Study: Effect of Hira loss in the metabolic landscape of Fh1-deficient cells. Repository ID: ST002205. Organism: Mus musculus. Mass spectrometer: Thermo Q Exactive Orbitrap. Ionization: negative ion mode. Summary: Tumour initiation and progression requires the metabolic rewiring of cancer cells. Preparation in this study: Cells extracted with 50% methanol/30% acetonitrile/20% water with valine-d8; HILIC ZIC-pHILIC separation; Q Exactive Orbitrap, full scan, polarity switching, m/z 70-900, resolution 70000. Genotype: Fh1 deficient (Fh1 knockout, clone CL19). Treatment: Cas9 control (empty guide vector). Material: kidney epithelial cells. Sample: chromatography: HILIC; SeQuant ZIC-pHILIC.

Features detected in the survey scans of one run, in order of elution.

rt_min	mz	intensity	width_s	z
0.31	167.054	7.7e4	11	-
0.33	103.999	6.5e5	18	-
0.45	167.054	7.5e4	12	-
0.47	174.955	1.3e5	53	-
0.49	139.007	8.9e5	26	-
0.55	219.164	8.0e4	12	-
0.63	154.948	3.1e5	55	-
0.63	125.900	8.5e4	9	-
0.66	219.165	9.7e4	24	-
0.66	219.167	7.6e4	11	-
0.74	118.051	2.6e5	62	-
0.78	146.046	1.0e5	61	-
0.80	167.054	8.0e4	16	-
0.80	125.900	8.0e4	16	-
0.84	254.883	1.3e5	55	-
0.88	529.131	8.1e4	13	1
1.04	409.109	3.0e5	13	1
1.04	289.088	2.4e5	11	1
1.04	125.900	8.4e4	11	-
1.06	73.029	4.1e5	59	-
1.06	472.105	1.9e5	11	1
1.06	252.885	1.1e5	58	-
1.06	317.083	9.1e4	12	-
1.10	343.064	3.3e5	54	1
1.10	232.925	2.1e5	54	-
1.10	173.958	1.7e5	59	-
1.12	333.078	4.4e5	8	1
1.12	105.936	1.7e5	64	-
1.12	169.850	1.3e5	61	-
1.12	167.054	9.6e4	12	-
1.12	411.091	7.4e4	52	-
1.14	125.900	8.3e4	9	-
1.17	136.992	3.5e5	59	-
1.17	167.852	8.7e4	59	-
1.19	172.993	7.4e4	60	-
1.21	219.165	8.7e4	22	-
1.21	419.012	7.6e4	5	-
1.23	843.514	4.0e5	7	1
1.23	845.531	2.4e5	7	1
1.23	767.488	1.9e5	8	-
1.23	799.553	1.5e5	12	-
1.23	815.489	9.9e4	7	-
1.25	861.551	9.8e5	9	1
1.25	465.305	9.8e5	8	1
1.25	867.518	5.8e5	9	1
1.25	835.535	5.7e5	8	1
1.25	791.489	5.6e5	8	1
1.25	793.504	5.4e5	8	1
1.25	817.504	4.9e5	8	1
1.25	795.519	4.8e5	8	1
1.25	841.504	4.7e5	8	1
1.25	771.520	4.5e5	9	-
1.25	869.558	3.4e5	3	1
1.25	769.504	3.3e5	8	1
1.25	797.535	3.2e5	7	1
1.25	881.520	3.1e5	8	1
1.25	784.515	2.9e5	9	1
1.25	743.489	2.1e5	9	1
1.25	98.398	1.8e5	6	-
1.25	637.368	1.5e5	6	-
1.25	458.258	1.5e5	6	-
1.25	832.513	1.5e5	6	-
1.25	839.488	1.5e5	7	1
1.25	717.473	1.2e5	8	-
1.25	666.061	1.1e5	6	-
1.25	765.473	8.9e4	6	-
1.25	98.509	8.5e4	5	-
1.27	273.128	8.1e5	8	2
1.27	745.505	7.7e5	9	-
1.27	773.535	7.7e5	10	1
1.27	833.520	7.4e5	9	1
1.27	732.484	6.3e5	8	1
1.27	758.499	5.6e5	8	1
1.27	489.279	4.7e5	7	1
1.27	808.515	3.9e5	8	1
1.27	118.323	3.5e5	8	-
1.27	433.141	3.5e5	9	-
1.27	807.505	3.1e5	7	-
1.27	782.501	2.9e5	7	1
1.27	871.534	2.4e5	10	1
1.27	855.504	2.0e5	8	1
1.27	873.550	2.0e5	9	-
1.27	719.489	1.7e5	9	-
1.27	457.251	1.7e5	7	-
1.27	831.505	1.5e5	7	-
1.27	838.562	1.5e5	10	-
1.27	806.501	1.5e5	8	-
1.27	814.561	1.3e5	9	-
1.27	272.120	1.1e5	5	-
1.27	118.574	1.1e5	6	-
1.27	847.544	1.1e5	6	-
1.27	83.060	8.8e4	5	-
1.29	720.499	8.9e5	13	1
1.29	738.511	8.6e5	12	1
1.29	772.530	6.2e5	14	-
1.29	321.211	5.9e5	9	-
1.29	441.254	4.3e5	9	1
1.29	365.343	2.9e5	7	-
1.29	79.956	2.2e5	5	-
1.29	465.290	2.2e5	9	-
1.29	688.494	1.8e5	13	-
1.29	355.286	1.7e5	12	-
1.29	317.140	1.4e5	27	-
1.29	469.285	1.4e5	7	-
1.29	313.080	1.4e5	12	-
1.29	800.549	1.2e5	9	-
1.29	210.077	1.1e5	12	-
1.29	409.312	1.0e5	5	-
1.29	247.138	8.9e4	8	-
1.31	279.164	6.9e5	8	-
1.31	381.233	6.6e5	8	1
1.31	303.201	6.3e5	9	-
1.31	536.507	5.5e5	12	1
1.31	762.510	5.3e5	12	1
1.31	534.491	4.7e5	12	1
1.31	736.494	3.9e5	13	1
1.31	425.259	3.2e5	8	-
1.31	599.360	3.1e5	8	1
1.31	800.990	2.0e5	5	-
1.31	896.603	1.8e5	15	-
1.31	485.280	1.7e5	9	-
1.31	864.540	1.6e5	10	-
1.31	508.475	1.5e5	10	-
1.31	644.601	1.5e5	12	-
1.31	125.900	1.3e5	14	-
1.31	824.548	1.3e5	15	-
1.31	697.293	1.3e5	9	-
1.31	367.359	9.7e4	9	-
1.33	868.573	8.9e5	15	1
1.33	842.557	8.5e5	15	-
1.33	750.547	7.3e5	17	1
1.33	327.233	6.6e5	9	1
1.33	714.510	5.0e5	14	1
1.33	742.541	4.2e5	17	1
1.33	213.056	4.1e5	9	-
1.33	305.249	3.8e5	12	-
1.33	826.562	3.1e5	16	1
1.33	435.959	3.0e5	7	-
1.33	716.526	3.0e5	18	1
1.33	894.589	2.8e5	14	1
1.33	311.296	2.1e5	9	-
1.33	96.959	1.8e5	6	-
1.33	892.573	1.8e5	15	1
1.33	535.522	1.7e5	14	-
1.33	509.290	1.6e5	8	-
1.33	686.478	1.5e5	14	-
1.33	880.608	1.4e5	16	-
1.33	838.525	1.3e5	6	-
1.33	341.271	1.3e5	7	-
1.33	70.817	1.2e5	6	-
1.33	344.245	1.1e5	7	-
1.33	712.494	1.0e5	9	-
1.35	303.234	6.5e5	9	-
1.35	866.557	6.2e5	14	1
1.35	269.249	6.2e5	10	1
1.35	816.542	6.0e5	16	1
1.35	404.151	6.0e5	13	-
1.35	326.234	5.4e5	9	-
1.35	271.229	5.0e5	9	-
1.35	840.542	4.8e5	13	1
1.35	299.260	4.6e5	9	-
1.35	267.234	4.2e5	9	-
1.35	854.593	4.0e5	17	1
1.35	329.249	3.7e5	9	-
1.35	700.530	3.1e5	18	1
1.35	852.577	3.1e5	18	1
1.35	698.515	2.6e5	14	-
1.35	698.559	2.6e5	9	1
1.35	79.956	2.5e5	6	-
1.35	832.572	2.5e5	18	-
1.35	778.525	2.4e5	13	1
1.35	342.229	2.2e5	8	-
1.35	307.265	2.0e5	8	-
1.35	313.165	1.7e5	10	-
1.35	145.051	1.6e5	13	-
1.35	645.452	1.6e5	15	-
1.35	850.562	1.5e5	12	-
1.35	363.161	1.5e5	7	-
1.35	285.223	1.3e5	9	-
1.35	301.218	1.2e5	6	-
1.35	449.137	1.2e5	12	-
1.35	522.490	1.2e5	5	-
1.35	237.118	1.1e5	5	-
1.37	241.218	8.4e5	8	1
1.37	297.244	7.7e5	8	1
1.37	225.187	4.2e5	7	-
1.37	269.213	3.8e5	9	-
1.37	828.577	3.4e5	20	1
1.37	295.228	3.4e5	8	-
1.37	872.603	2.8e5	17	1
1.37	239.202	1.9e5	6	-
1.37	238.073	1.8e5	7	-
1.37	672.499	1.6e5	14	-
1.37	814.526	1.6e5	12	-
1.37	736.531	1.5e5	18	-
1.37	90.954	1.2e5	15	-
1.37	878.594	1.0e5	12	-
1.39	844.573	7.6e5	17	1
1.39	277.145	6.2e5	8	-
1.39	870.589	5.8e5	16	1
1.39	804.578	4.9e5	17	1
1.39	209.086	4.3e5	7	-
1.39	776.548	4.2e5	18	1
1.39	806.556	4.0e5	17	1
1.39	349.145	3.8e5	8	-
1.39	843.561	3.5e5	17	-
1.39	379.156	3.3e5	8	-
1.39	779.566	3.2e5	15	-
1.39	761.548	3.0e5	13	1
1.39	280.953	2.7e5	7	-
1.39	291.080	2.6e5	6	-
1.39	213.187	2.5e5	7	-
1.39	725.535	2.5e5	15	1
1.39	804.541	2.3e5	15	1
1.39	830.593	2.3e5	18	1
1.39	802.560	2.2e5	17	1
1.39	239.130	2.1e5	10	-
1.39	311.224	1.7e5	8	-
1.39	788.512	1.6e5	9	-
1.39	88.063	1.5e5	16	-
1.39	671.468	1.5e5	17	-
1.39	223.134	1.5e5	21	-
1.39	91.178	1.4e5	16	-
1.39	673.482	1.2e5	12	-
1.41	365.140	7.9e5	8	1
1.41	597.306	5.4e5	10	1
1.41	621.306	4.1e5	9	-
1.41	599.322	3.9e5	12	1
1.41	357.150	2.9e5	8	-
1.41	239.060	2.9e5	21	-
1.41	619.290	2.8e5	10	-
1.41	522.285	2.5e5	8	-
1.41	248.081	2.5e5	9	-
1.41	313.239	2.3e5	10	-
1.41	528.275	2.1e5	10	-
1.41	270.208	2.1e5	7	-
1.41	415.344	2.1e5	10	-
1.41	221.155	1.8e5	18	-
1.41	405.155	1.8e5	12	-
1.41	244.138	1.7e5	5	-
1.41	315.255	1.7e5	7	-
1.41	236.106	1.6e5	8	-
1.41	801.578	1.6e5	13	-
1.41	735.532	1.6e5	14	-
1.41	552.275	1.5e5	7	-
1.41	178.844	1.3e5	20	-
1.41	374.141	1.2e5	12	-
1.41	255.125	1.2e5	12	-
1.41	402.136	1.1e5	14	-
1.41	427.235	1.1e5	7	-
1.43	315.291	5.1e5	15	1
1.43	269.140	4.7e5	7	-
1.43	389.328	3.6e5	13	-
1.43	295.134	2.8e5	5	-
1.43	411.240	2.4e5	9	-
1.43	98.813	1.6e5	10	-
1.43	832.608	1.3e5	18	-
1.43	409.224	1.1e5	5	-
1.43	616.472	8.9e4	9	-
1.44	778.562	5.4e5	18	-
1.44	341.307	4.0e5	15	-
1.44	429.081	3.8e5	12	1
1.44	421.242	3.4e5	12	-
1.44	135.067	2.1e5	10	-
1.44	571.291	1.7e5	8	-
1.44	569.275	1.4e5	6	-
1.44	799.564	1.3e5	8	-
1.44	298.073	1.1e5	8	-
1.44	313.276	9.5e4	5	-
1.46	343.171	8.9e5	16	1
1.46	393.229	6.9e5	12	1
1.46	458.241	6.7e5	12	1
1.46	431.222	5.7e5	10	1
1.46	253.145	5.1e5	6	-
1.46	211.134	3.0e5	10	-
1.46	480.311	2.3e5	9	-
1.46	351.219	2.3e5	7	-
1.46	286.240	2.0e5	8	-
1.46	498.291	1.6e5	6	-
1.46	329.234	1.6e5	9	-
1.46	176.844	1.5e5	30	-
1.46	199.134	1.2e5	18	-
1.46	242.213	1.1e5	6	-
1.46	500.279	1.0e5	9	-
1.46	229.145	7.2e4	9	-
1.48	436.284	5.7e5	8	1
1.48	464.316	2.4e5	9	-
1.48	325.157	1.8e5	25	-
1.48	462.300	1.7e5	10	-
1.48	452.280	1.5e5	6	-
1.48	409.237	1.1e5	6	-
1.48	169.124	8.1e4	15	-
1.50	249.033	5.7e5	6	-
1.50	582.343	5.5e5	9	1
1.50	584.359	4.0e5	10	1
1.50	554.311	2.2e5	7	-
1.50	353.234	2.1e5	6	-
1.50	478.295	1.8e5	9	-
1.50	262.145	1.6e5	15	-
1.50	372.161	1.5e5	15	-
1.50	261.114	1.3e5	25	-
1.50	173.119	1.3e5	7	-
1.50	359.166	1.1e5	14	-
1.52	556.327	8.8e5	9	1
1.52	205.160	7.2e5	15	-
1.52	328.156	3.5e5	25	1
1.52	307.167	2.2e5	15	-
1.52	438.300	2.0e5	6	-
1.52	347.245	1.9e5	8	-
1.52	542.348	1.6e5	6	-
1.52	834.587	1.5e5	25	-
1.52	448.308	1.4e5	5	-
1.52	185.119	9.3e4	7	-
1.52	219.165	8.8e4	10	-
1.54	242.177	6.6e5	5	-
1.54	386.183	3.3e5	9	-
1.54	369.313	2.2e5	5	-
1.54	125.900	1.8e5	13	-
1.54	167.038	1.6e5	7	-
1.54	314.141	1.3e5	13	-
1.54	155.108	1.2e5	71	-
1.54	402.178	1.2e5	5	-
1.54	235.122	1.1e5	12	-
1.54	248.990	1.0e5	9	-
1.54	260.130	1.0e5	9	-
1.54	285.208	9.2e4	13	-
1.56	129.092	1.0e6	111	-
1.56	333.078	9.0e5	6	-
1.56	341.282	7.4e5	6	-
1.56	239.093	7.1e5	8	-
1.56	285.127	7.0e5	5	-
1.56	269.104	6.4e5	6	-
1.56	211.098	3.0e5	6	-
1.56	241.109	2.3e5	8	-
1.56	194.119	1.9e5	10	-
1.56	198.077	1.7e5	6	-
1.56	225.114	1.4e5	6	-
1.56	201.114	1.4e5	6	-
1.56	189.114	1.2e5	6	-
1.56	152.072	1.1e5	9	-
1.56	325.166	1.1e5	13	-
1.56	167.072	8.9e4	7	-
1.58	213.078	8.7e5	6	-
1.58	170.083	7.6e5	6	-
1.58	227.093	7.4e5	13	-
1.58	211.062	6.7e5	5	-
1.58	215.093	6.3e5	10	-
1.58	182.046	6.2e5	5	-
1.58	214.072	5.9e5	5	-
1.58	225.077	5.7e5	6	-
1.58	226.109	5.5e5	5	-
1.58	157.087	5.0e5	9	-
1.58	224.093	4.3e5	6	-
1.58	181.062	4.1e5	6	-
1.58	199.098	3.7e5	15	-
1.58	155.035	3.6e5	5	-
1.58	158.083	3.1e5	10	-
1.58	254.104	3.0e5	8	-
1.58	210.077	2.9e5	7	-
1.58	187.098	2.8e5	5	-
1.58	245.104	2.7e5	8	-
1.58	283.120	2.4e5	5	-
1.58	312.146	2.3e5	5	-
1.58	344.151	2.3e5	6	-
1.58	285.099	2.2e5	5	-
1.58	227.130	2.2e5	12	-
1.58	229.109	2.1e5	5	-
1.58	241.145	1.9e5	6	-
1.58	313.130	1.8e5	7	-
1.58	182.010	1.7e5	8	-
1.58	197.083	1.7e5	7	-
1.58	186.077	1.6e5	9	-
1.58	240.125	1.5e5	7	-
1.58	111.045	1.5e5	9	-
1.58	131.072	1.5e5	3	-
1.58	277.109	1.3e5	7	-
1.58	243.124	1.3e5	7	-
1.58	317.125	1.2e5	6	-
1.60	311.115	1.0e6	8	-
1.60	243.088	8.5e5	16	-
1.60	201.077	8.0e5	22	-
1.60	240.088	6.7e5	18	-
1.60	185.046	6.7e5	21	-
1.60	231.135	6.3e5	6	-
1.60	171.067	6.2e5	7	-
1.60	156.067	6.1e5	7	-
1.60	258.147	3.6e5	3	-
1.60	257.104	3.6e5	8	-
1.60	138.087	3.6e5	6	-
1.60	327.109	3.2e5	6	-
1.60	189.077	3.1e5	18	-
1.60	329.125	2.9e5	21	-
1.60	242.104	2.6e5	20	-
1.60	270.099	2.6e5	7	-
1.60	231.088	2.5e5	12	-
1.60	127.040	1.9e5	12	-
1.60	271.083	1.8e5	7	-
1.60	326.125	1.8e5	12	-
1.60	299.114	1.7e5	7	-
1.60	196.098	1.5e5	18	-
